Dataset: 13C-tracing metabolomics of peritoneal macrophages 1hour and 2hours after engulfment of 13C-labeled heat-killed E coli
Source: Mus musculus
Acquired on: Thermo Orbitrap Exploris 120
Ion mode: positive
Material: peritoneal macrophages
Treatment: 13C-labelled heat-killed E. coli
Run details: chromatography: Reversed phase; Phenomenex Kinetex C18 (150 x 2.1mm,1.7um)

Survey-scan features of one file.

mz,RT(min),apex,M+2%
179.129,2.65,2.0e5,-
125.107,2.65,1.9e5,-
181.145,2.65,1.8e5,-
95.061,2.65,1.8e5,-
129.066,2.65,1.8e5,-
115.050,2.65,1.7e5,-
98.071,2.65,1.6e5,-
109.076,2.65,1.5e5,-
103.087,2.65,1.5e5,-
150.103,2.65,1.5e5,-
177.113,2.65,1.4e5,-
154.134,2.65,1.4e5,-
142.134,2.65,1.3e5,-
142.098,2.65,1.3e5,-
101.108,2.65,1.3e5,-
125.071,2.65,1.3e5,-
166.134,2.65,1.2e5,-
115.087,2.65,1.2e5,-
352.321,2.65,1.2e5,-
74.060,2.65,1.2e5,-
86.080,2.65,1.1e5,-
76.039,2.65,1.0e5,-
137.082,2.65,1.0e5,-
154.097,2.65,9.9e4,-
139.098,2.65,9.7e4,-
190.109,2.65,9.2e4,-
127.087,2.65,8.4e4,-
70.065,2.65,8.3e4,-
144.113,2.65,8.0e4,-
96.068,2.65,7.9e4,-
263.237,2.65,1.8e5,-
374.303,2.65,1.7e5,-
701.560,2.65,9.5e4,-
428.802,2.65,7.8e4,-
193.145,2.65,7.6e4,-
102.128,2.66,1.5e6,-
297.240,2.66,2.6e5,-
654.297,2.66,1.2e5,-
790.589,2.66,7.7e4,-
300.290,2.67,6.1e5,-
